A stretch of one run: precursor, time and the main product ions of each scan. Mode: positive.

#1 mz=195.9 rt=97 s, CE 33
ms2 <- data.frame(mz = c(163.1, 163.9, 177.2, 178.1, 181.9),
  ab = c(1538, 9999, 627, 529, 407))

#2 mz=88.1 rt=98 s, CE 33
ms2 <- data.frame(mz = c(70.8, 88.0),
  ab = c(101, 9999))

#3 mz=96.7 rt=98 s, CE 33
ms2 <- data.frame(mz = c(95.9, 96.9),
  ab = c(5600, 9999))

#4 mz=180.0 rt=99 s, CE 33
ms2 <- data.frame(mz = c(132.0, 133.0, 134.0, 135.0, 144.9, 146.9, 148.0, 161.0, 162.1, 162.9),
  ab = c(1233, 5546, 4951, 856, 387, 406, 660, 939, 2090, 9999))

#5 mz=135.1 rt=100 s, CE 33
ms2 <- data.frame(mz = c(89.1, 135.1),
  ab = c(9999, 1153))

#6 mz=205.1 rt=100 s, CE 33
ms2 <- data.frame(mz = c(148.9, 169.0, 170.0, 186.1, 187.1, 188.2),
  ab = c(889, 771, 2995, 4628, 9999, 596))

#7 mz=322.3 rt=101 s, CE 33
ms2 <- data.frame(mz = c(129.1, 146.1, 155.0, 177.2, 234.2, 248.2, 265.1, 304.3, 305.2, 306.2),
  ab = c(371, 728, 1326, 1335, 2389, 3154, 1092, 1180, 9999, 2023))

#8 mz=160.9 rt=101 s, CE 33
ms2 <- data.frame(mz = c(86.9, 88.0, 107.0, 129.0, 132.1, 133.0, 142.0, 143.0, 144.1, 161.0),
  ab = c(745, 6967, 2588, 1254, 1130, 596, 1183, 2976, 9999, 1487))

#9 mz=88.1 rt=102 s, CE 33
ms2 <- data.frame(mz = c(71.0, 87.9),
  ab = c(96, 9999))

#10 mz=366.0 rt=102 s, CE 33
ms2 <- data.frame(mz = c(149.0, 205.0, 279.0, 347.3),
  ab = c(303, 506, 9999, 343))

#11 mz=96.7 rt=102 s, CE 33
ms2 <- data.frame(mz = c(95.9, 96.9),
  ab = c(4431, 9999))

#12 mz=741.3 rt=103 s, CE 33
ms2 <- data.frame(mz = c(588.3, 589.2, 597.0, 597.7, 710.9, 711.8, 719.0, 723.3, 724.2, 732.4),
  ab = c(4511, 2003, 9999, 6694, 1498, 1289, 641, 2384, 2079, 3188))

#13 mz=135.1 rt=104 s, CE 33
ms2 <- data.frame(mz = c(88.9, 135.1),
  ab = c(9999, 1528))

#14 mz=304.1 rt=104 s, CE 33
ms2 <- data.frame(mz = c(199.1, 286.3, 287.0),
  ab = c(2187, 1916, 9999))

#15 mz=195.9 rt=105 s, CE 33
ms2 <- data.frame(mz = c(163.2, 164.0, 177.1, 178.1, 181.8, 186.2),
  ab = c(1406, 9999, 483, 629, 411, 1677))

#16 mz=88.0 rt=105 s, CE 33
ms2 <- data.frame(mz = c(71.0, 88.0),
  ab = c(52, 9999))

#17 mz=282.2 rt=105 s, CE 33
ms2 <- data.frame(mz = c(85.0, 102.9, 120.0, 136.0, 206.0, 206.8, 229.0, 263.2, 264.2, 264.9),
  ab = c(7914, 900, 4211, 4489, 1026, 1888, 9999, 1033, 3393, 3286))

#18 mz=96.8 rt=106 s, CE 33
ms2 <- data.frame(mz = c(95.9, 96.9),
  ab = c(4445, 9999))

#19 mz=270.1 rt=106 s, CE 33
ms2 <- data.frame(mz = c(253.0),
  ab = c(9999))

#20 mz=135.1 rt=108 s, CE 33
ms2 <- data.frame(mz = c(89.0, 135.1),
  ab = c(9999, 1893))

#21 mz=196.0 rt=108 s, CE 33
ms2 <- data.frame(mz = c(163.2, 164.0, 177.1, 178.0, 179.1, 181.8),
  ab = c(1395, 9999, 398, 406, 359, 416))

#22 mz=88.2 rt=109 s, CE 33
ms2 <- data.frame(mz = c(59.0, 60.0, 69.0, 70.0, 71.0, 87.8),
  ab = c(2, 3, 2, 2, 60, 9999))

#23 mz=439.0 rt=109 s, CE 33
ms2 <- data.frame(mz = c(174.2, 220.1),
  ab = c(1054, 9999))

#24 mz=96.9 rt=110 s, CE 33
ms2 <- data.frame(mz = c(54.9, 69.0, 96.8),
  ab = c(46, 32, 9999))

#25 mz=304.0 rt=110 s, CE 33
ms2 <- data.frame(mz = c(185.2, 199.0, 285.4, 286.2, 286.9),
  ab = c(437, 2084, 467, 1097, 9999))

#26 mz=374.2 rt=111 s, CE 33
ms2 <- data.frame(mz = c(123.9, 180.1, 198.1, 199.1),
  ab = c(830, 646, 9999, 442))

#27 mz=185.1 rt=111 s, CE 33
ms2 <- data.frame(mz = c(109.9, 134.0, 165.9, 167.0, 168.0),
  ab = c(341, 9999, 447, 1318, 547))

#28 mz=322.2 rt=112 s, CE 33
ms2 <- data.frame(mz = c(146.1, 155.0, 177.1, 234.2, 235.1, 248.1, 265.3, 304.5, 305.4, 306.3),
  ab = c(550, 1454, 2030, 3281, 546, 4458, 1059, 2037, 9999, 1661))

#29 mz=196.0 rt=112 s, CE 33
ms2 <- data.frame(mz = c(163.3, 164.0, 177.0, 178.0, 179.0, 181.8),
  ab = c(1599, 9999, 436, 422, 683, 591))

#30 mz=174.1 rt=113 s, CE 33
ms2 <- data.frame(mz = c(126.0, 127.0, 128.0, 156.0, 157.0),
  ab = c(1106, 6083, 9999, 476, 406))

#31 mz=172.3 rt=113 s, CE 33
ms2 <- data.frame(mz = c(123.9, 125.0, 126.0, 127.0, 155.1, 156.0),
  ab = c(329, 2663, 8632, 9999, 615, 354))

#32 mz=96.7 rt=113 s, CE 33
ms2 <- data.frame(mz = c(64.0, 97.0),
  ab = c(72, 9999))

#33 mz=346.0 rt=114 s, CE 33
ms2 <- data.frame(mz = c(126.0, 127.0, 128.0, 171.0, 172.1, 173.1, 174.0, 175.1),
  ab = c(513, 423, 428, 404, 8549, 7753, 9999, 354))

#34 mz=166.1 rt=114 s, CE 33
ms2 <- data.frame(mz = c(120.0, 148.9),
  ab = c(9999, 402))

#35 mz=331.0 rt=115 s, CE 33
ms2 <- data.frame(mz = c(120.0, 166.0),
  ab = c(874, 9999))

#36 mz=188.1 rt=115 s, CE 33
ms2 <- data.frame(mz = c(88.0, 142.0, 143.0, 152.0, 154.9, 155.9, 159.1, 169.1, 170.0, 171.1),
  ab = c(1171, 647, 711, 1312, 5458, 3034, 976, 5063, 7148, 9999))

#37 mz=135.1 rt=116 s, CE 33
ms2 <- data.frame(mz = c(89.1, 135.1),
  ab = c(9999, 2546))

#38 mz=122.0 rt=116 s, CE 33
ms2 <- data.frame(mz = c(105.0, 121.9),
  ab = c(9999, 4426))

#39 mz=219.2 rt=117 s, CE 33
ms2 <- data.frame(mz = c(132.0, 173.1, 201.1),
  ab = c(5229, 8778, 9999))

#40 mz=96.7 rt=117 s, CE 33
ms2 <- data.frame(mz = c(68.0, 68.8, 97.0),
  ab = c(190, 221, 9999))

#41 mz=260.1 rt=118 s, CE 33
ms2 <- data.frame(mz = c(242.3, 243.2),
  ab = c(9999, 6718))

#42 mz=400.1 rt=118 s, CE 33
ms2 <- data.frame(mz = c(122.0, 279.1),
  ab = c(9999, 3320))

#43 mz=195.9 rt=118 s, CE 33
ms2 <- data.frame(mz = c(122.0, 163.2, 163.9, 177.0, 178.0, 181.6),
  ab = c(1534, 1512, 9999, 442, 431, 655))

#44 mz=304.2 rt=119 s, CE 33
ms2 <- data.frame(mz = c(122.0, 199.1, 285.4, 286.0, 286.8),
  ab = c(304, 1816, 301, 473, 9999))

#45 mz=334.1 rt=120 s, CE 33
ms2 <- data.frame(mz = c(136.9, 155.0, 316.6),
  ab = c(569, 9999, 1055))

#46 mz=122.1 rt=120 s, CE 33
ms2 <- data.frame(mz = c(104.9, 122.0),
  ab = c(9999, 2807))

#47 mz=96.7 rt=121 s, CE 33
ms2 <- data.frame(mz = c(68.9, 97.0),
  ab = c(75, 9999))

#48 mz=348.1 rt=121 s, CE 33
ms2 <- data.frame(mz = c(168.9, 180.1, 313.0, 329.3, 330.3, 331.1),
  ab = c(9999, 926, 666, 637, 449, 2785))

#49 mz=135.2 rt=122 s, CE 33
ms2 <- data.frame(mz = c(88.9, 107.0, 135.0),
  ab = c(9999, 324, 1888))

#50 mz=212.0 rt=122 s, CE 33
ms2 <- data.frame(mz = c(193.2, 194.9),
  ab = c(590, 9999))

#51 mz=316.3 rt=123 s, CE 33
ms2 <- data.frame(mz = c(159.0, 176.0, 184.3, 216.1, 217.2, 260.2),
  ab = c(357, 1317, 333, 9999, 964, 502))

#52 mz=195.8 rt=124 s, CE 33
ms2 <- data.frame(mz = c(163.2, 163.8, 177.0, 178.1, 179.0, 181.8),
  ab = c(2320, 9999, 544, 571, 409, 718))

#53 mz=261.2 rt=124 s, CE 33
ms2 <- data.frame(mz = c(243.1),
  ab = c(9999))

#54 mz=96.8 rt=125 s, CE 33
ms2 <- data.frame(mz = c(95.9, 97.0),
  ab = c(5185, 9999))

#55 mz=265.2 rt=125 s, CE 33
ms2 <- data.frame(mz = c(89.0, 114.0, 115.0, 152.0, 177.0, 178.2, 206.2, 248.1, 249.1),
  ab = c(537, 1344, 1008, 856, 6845, 393, 2300, 9999, 977))

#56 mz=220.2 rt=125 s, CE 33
ms2 <- data.frame(mz = c(89.8, 116.0, 174.2, 184.1, 202.1),
  ab = c(3708, 412, 389, 2495, 9999))

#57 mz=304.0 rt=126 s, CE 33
ms2 <- data.frame(mz = c(106.9, 198.4, 199.2, 214.1, 258.2, 285.8, 286.9),
  ab = c(665, 775, 1506, 402, 655, 635, 9999))

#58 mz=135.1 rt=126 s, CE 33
ms2 <- data.frame(mz = c(88.9, 134.9),
  ab = c(9999, 2345))

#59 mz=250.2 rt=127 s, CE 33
ms2 <- data.frame(mz = c(83.9),
  ab = c(9999))

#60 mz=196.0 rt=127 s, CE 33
ms2 <- data.frame(mz = c(162.9, 163.9, 177.1, 178.1, 181.8),
  ab = c(958, 9999, 379, 457, 470))

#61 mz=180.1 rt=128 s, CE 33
ms2 <- data.frame(mz = c(120.9, 132.0, 132.9, 134.0, 135.1, 138.1, 148.1, 161.0, 162.4, 163.1),
  ab = c(1903, 958, 4255, 3947, 791, 1660, 313, 680, 2820, 9999))

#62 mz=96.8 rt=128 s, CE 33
ms2 <- data.frame(mz = c(69.0, 96.9),
  ab = c(65, 9999))

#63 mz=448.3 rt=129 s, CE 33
ms2 <- data.frame(mz = c(259.2, 260.3, 277.1, 284.1, 301.3, 302.3, 319.1, 406.3, 430.3, 431.3),
  ab = c(9999, 1610, 1111, 4018, 7670, 3147, 3918, 5981, 6401, 3471))

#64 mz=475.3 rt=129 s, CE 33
ms2 <- data.frame(mz = c(216.0, 242.2, 243.2, 260.2, 327.3, 344.3, 422.2, 456.5, 457.3, 458.3),
  ab = c(1417, 5683, 3044, 9999, 395, 5673, 666, 525, 2732, 2539))

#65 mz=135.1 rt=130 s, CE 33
ms2 <- data.frame(mz = c(89.0, 134.9),
  ab = c(9999, 2291))

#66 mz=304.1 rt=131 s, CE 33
ms2 <- data.frame(mz = c(159.2, 187.2, 199.1, 213.1, 214.0, 286.4, 287.0),
  ab = c(620, 2568, 2357, 375, 873, 3747, 9999))

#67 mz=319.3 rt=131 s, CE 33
ms2 <- data.frame(mz = c(277.3, 278.2, 284.3, 285.2, 301.1, 302.1, 303.1),
  ab = c(9999, 1440, 4677, 651, 1877, 4255, 708))

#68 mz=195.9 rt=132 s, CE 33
ms2 <- data.frame(mz = c(163.0, 164.0, 177.0, 178.0, 181.7),
  ab = c(880, 9999, 368, 409, 524))

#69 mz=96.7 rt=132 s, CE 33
ms2 <- data.frame(mz = c(95.8, 97.0),
  ab = c(5683, 9999))

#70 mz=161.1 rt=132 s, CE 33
ms2 <- data.frame(mz = c(144.0),
  ab = c(9999))

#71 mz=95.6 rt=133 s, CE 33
ms2 <- data.frame(mz = c(94.9, 95.9),
  ab = c(9633, 9999))

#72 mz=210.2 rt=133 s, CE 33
ms2 <- data.frame(mz = c(191.2, 192.2, 193.1),
  ab = c(2656, 9999, 3916))

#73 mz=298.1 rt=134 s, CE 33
ms2 <- data.frame(mz = c(118.9, 162.9, 210.1, 279.4, 280.3, 280.9),
  ab = c(437, 803, 579, 359, 1092, 9999))

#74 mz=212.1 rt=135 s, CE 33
ms2 <- data.frame(mz = c(192.1, 193.1, 194.1, 195.2),
  ab = c(2605, 9999, 5439, 660))

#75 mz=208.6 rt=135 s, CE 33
ms2 <- data.frame(mz = c(190.0, 191.0, 192.1),
  ab = c(2273, 9999, 6835))

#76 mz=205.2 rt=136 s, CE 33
ms2 <- data.frame(mz = c(188.0),
  ab = c(9999))

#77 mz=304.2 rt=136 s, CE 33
ms2 <- data.frame(mz = c(199.0, 258.0, 259.1, 277.1, 281.2, 285.6, 286.8, 288.2, 295.7),
  ab = c(1727, 1573, 465, 348, 502, 469, 9999, 337, 585))

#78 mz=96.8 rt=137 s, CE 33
ms2 <- data.frame(mz = c(68.9, 96.8),
  ab = c(62, 9999))

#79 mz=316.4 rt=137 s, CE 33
ms2 <- data.frame(mz = c(101.9, 103.0, 114.8, 123.0, 128.1, 184.2, 255.1),
  ab = c(9999, 455, 402, 2710, 385, 1039, 316))

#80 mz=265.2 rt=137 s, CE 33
ms2 <- data.frame(mz = c(113.9, 114.9, 152.2, 177.1, 178.0, 206.1, 207.0, 248.1, 249.2),
  ab = c(1239, 838, 872, 5917, 478, 2101, 307, 9999, 1188))

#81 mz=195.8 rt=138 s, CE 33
ms2 <- data.frame(mz = c(163.0, 163.9, 177.1, 178.0, 181.9),
  ab = c(1267, 9999, 479, 448, 413))

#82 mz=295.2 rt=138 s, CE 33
ms2 <- data.frame(mz = c(122.9, 193.3, 223.7, 232.3, 250.2, 251.0, 261.8, 276.3, 277.2),
  ab = c(474, 994, 9999, 347, 941, 1332, 3769, 1164, 5390))

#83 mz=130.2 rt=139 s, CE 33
ms2 <- data.frame(mz = c(74.0, 130.0),
  ab = c(299, 9999))

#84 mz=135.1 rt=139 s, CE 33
ms2 <- data.frame(mz = c(89.0, 106.9, 135.2),
  ab = c(9999, 321, 3413))

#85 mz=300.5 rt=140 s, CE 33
ms2 <- data.frame(mz = c(102.1, 123.0, 159.1, 193.3, 216.1, 234.3),
  ab = c(498, 525, 348, 9999, 1315, 760))

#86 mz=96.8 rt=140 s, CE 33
ms2 <- data.frame(mz = c(95.9, 97.0),
  ab = c(6518, 9999))

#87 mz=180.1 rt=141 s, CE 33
ms2 <- data.frame(mz = c(120.0, 132.1, 133.1, 134.1, 135.0, 147.9, 150.9, 160.9, 161.9, 163.0),
  ab = c(878, 1482, 5644, 6118, 1133, 530, 519, 991, 1214, 9999))

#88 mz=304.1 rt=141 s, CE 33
ms2 <- data.frame(mz = c(199.0, 285.3, 286.2, 286.9),
  ab = c(1770, 338, 1194, 9999))

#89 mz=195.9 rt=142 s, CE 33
ms2 <- data.frame(mz = c(163.5, 164.1, 177.1, 177.9, 181.6),
  ab = c(6728, 9999, 709, 486, 965))

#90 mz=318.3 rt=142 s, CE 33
ms2 <- data.frame(mz = c(121.0, 179.2, 180.2, 187.1, 205.0, 229.2, 247.1, 265.0, 283.0, 300.9),
  ab = c(467, 536, 637, 1576, 7167, 3271, 5844, 9999, 495, 7958))

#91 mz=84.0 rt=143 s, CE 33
ms2 <- data.frame(mz = c(83.1, 83.9),
  ab = c(493, 9999))

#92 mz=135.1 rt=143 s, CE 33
ms2 <- data.frame(mz = c(89.0, 107.0, 117.0, 135.1),
  ab = c(9999, 375, 500, 2729))

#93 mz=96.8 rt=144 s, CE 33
ms2 <- data.frame(mz = c(69.0, 96.8),
  ab = c(94, 9999))

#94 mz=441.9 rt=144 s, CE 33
ms2 <- data.frame(mz = c(159.0, 163.0, 202.0, 216.2, 234.3, 284.3, 291.4, 334.8, 335.4, 375.9),
  ab = c(369, 1152, 407, 3149, 864, 359, 633, 9999, 3474, 363))

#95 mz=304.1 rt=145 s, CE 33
ms2 <- data.frame(mz = c(199.1, 286.8),
  ab = c(1806, 9999))

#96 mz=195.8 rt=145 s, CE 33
ms2 <- data.frame(mz = c(163.1, 163.8, 177.0, 178.0, 181.7),
  ab = c(1844, 9999, 497, 504, 612))

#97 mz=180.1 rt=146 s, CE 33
ms2 <- data.frame(mz = c(131.9, 133.0, 134.0, 135.0, 148.1, 161.2, 162.3, 163.1, 180.1),
  ab = c(1155, 6493, 7289, 1175, 402, 1207, 1826, 9999, 301))

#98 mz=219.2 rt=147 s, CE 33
ms2 <- data.frame(mz = c(202.1, 203.2),
  ab = c(9999, 716))

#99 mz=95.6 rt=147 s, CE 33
ms2 <- data.frame(mz = c(67.0, 77.9, 95.8),
  ab = c(48, 36, 9999))

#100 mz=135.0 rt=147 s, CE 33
ms2 <- data.frame(mz = c(88.9, 107.0, 135.0),
  ab = c(9999, 369, 3152))

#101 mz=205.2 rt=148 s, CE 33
ms2 <- data.frame(mz = c(149.1, 169.0, 170.0, 174.0, 186.0, 187.1, 187.9),
  ab = c(1423, 1056, 2900, 421, 4162, 9999, 797))

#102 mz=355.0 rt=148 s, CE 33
ms2 <- data.frame(mz = c(193.0),
  ab = c(9999))

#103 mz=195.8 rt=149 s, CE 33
ms2 <- data.frame(mz = c(162.9, 163.9, 177.1, 178.1, 181.9),
  ab = c(1199, 9999, 436, 457, 468))

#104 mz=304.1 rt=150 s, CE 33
ms2 <- data.frame(mz = c(199.1, 225.1, 285.4, 286.9),
  ab = c(1844, 671, 323, 9999))

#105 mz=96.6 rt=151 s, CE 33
ms2 <- data.frame(mz = c(95.9, 96.9),
  ab = c(8930, 9999))

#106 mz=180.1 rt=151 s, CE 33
ms2 <- data.frame(mz = c(122.7, 131.9, 132.9, 134.0, 135.1, 148.0, 151.1, 161.1, 162.5, 163.1),
  ab = c(419, 1593, 8349, 7802, 1711, 796, 525, 1095, 3225, 9999))

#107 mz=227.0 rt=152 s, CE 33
ms2 <- data.frame(mz = c(114.0, 209.1),
  ab = c(9999, 676))

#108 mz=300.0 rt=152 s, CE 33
ms2 <- data.frame(mz = c(283.2),
  ab = c(9999))

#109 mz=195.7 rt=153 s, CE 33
ms2 <- data.frame(mz = c(162.9, 163.9, 177.0, 178.0, 181.7),
  ab = c(1188, 9999, 472, 386, 495))

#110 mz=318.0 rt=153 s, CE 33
ms2 <- data.frame(mz = c(120.9, 138.9, 180.0, 300.2, 300.8),
  ab = c(323, 9999, 454, 1416, 3130))

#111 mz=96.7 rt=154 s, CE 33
ms2 <- data.frame(mz = c(69.0, 97.0),
  ab = c(84, 9999))

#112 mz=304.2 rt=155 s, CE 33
ms2 <- data.frame(mz = c(199.1, 286.9),
  ab = c(1606, 9999))

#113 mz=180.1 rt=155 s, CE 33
ms2 <- data.frame(mz = c(132.1, 132.9, 134.0, 135.0, 148.1, 161.1, 162.2, 163.1),
  ab = c(1307, 5795, 6113, 1236, 446, 1071, 1426, 9999))

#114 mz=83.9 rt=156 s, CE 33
ms2 <- data.frame(mz = c(55.0, 83.8),
  ab = c(2, 9999))

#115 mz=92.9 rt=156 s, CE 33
ms2 <- data.frame(mz = c(60.8, 74.9, 93.1),
  ab = c(1905, 399, 9999))

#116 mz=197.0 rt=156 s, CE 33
ms2 <- data.frame(mz = c(151.2, 163.9, 178.0, 179.0),
  ab = c(674, 1263, 510, 9999))

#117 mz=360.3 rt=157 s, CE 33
ms2 <- data.frame(mz = c(163.0, 180.0, 181.0, 198.1, 325.2, 341.3, 342.3),
  ab = c(6264, 531, 9999, 835, 1150, 402, 337))

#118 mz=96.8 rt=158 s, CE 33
ms2 <- data.frame(mz = c(95.8, 96.9),
  ab = c(6259, 9999))

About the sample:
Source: Nicotiana tabacum
Material: leaf
Method: LC-MS positive ion mode, Thermo LTQ
Strain: White Burley
Data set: M-CMV infected Nicotiana tabacum
